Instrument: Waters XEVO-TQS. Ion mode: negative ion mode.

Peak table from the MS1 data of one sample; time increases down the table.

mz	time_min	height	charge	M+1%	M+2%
231.547	2.96	1.0e6	-	-	-
231.803	2.96	1.0e6	-	-	-
234.620	3.01	4.0e6	-	-	-
200.691	3.01	4.0e6	-	-	-
200.947	3.01	3.7e6	-	-	-
234.428	3.01	3.7e6	-	-	-
236.604	3.01	3.6e6	-	-	-
234.556	3.01	3.4e6	-	-	-
201.203	3.01	3.4e6	-	-	-
236.925	3.01	3.3e6	-	-	-
236.861	3.01	3.1e6	-	-	-
235.324	3.01	2.7e6	-	-	-
298.699	3.01	2.6e6	-	-	-
232.443	3.01	2.4e6	-	-	-
128.030	3.01	2.2e6	-	-	-
233.340	3.01	2.1e6	-	-	-
200.499	3.01	2.1e6	-	-	-
124.957	3.01	1.9e6	-	-	-
203.252	3.01	1.8e6	-	-	-
201.395	3.01	1.7e6	-	-	-
283.272	3.01	1.6e6	-	-	-
217.528	3.01	1.5e6	-	-	-
219.000	3.01	1.1e6	-	-	-
201.715	3.01	1.1e6	-	-	-
238.845	3.01	9.1e5	-	-	-
201.779	3.01	8.0e5	-	-	-
223.225	3.05	3.6e6	-	-	-
200.563	3.05	3.6e6	-	-	-
147.044	3.05	3.5e6	-	-	-
146.916	3.05	3.4e6	-	-	-
223.161	3.05	3.4e6	-	-	-
222.905	3.05	3.2e6	-	-	-
147.108	3.05	2.9e6	-	-	-
146.788	3.05	2.7e6	-	-	-
142.114	3.05	2.4e6	-	-	-
147.172	3.05	2.3e6	-	-	-
141.986	3.05	2.1e6	-	-	-
146.532	3.05	2.0e6	-	-	-
141.922	3.05	1.9e6	-	-	-
222.649	3.05	1.3e6	-	-	-
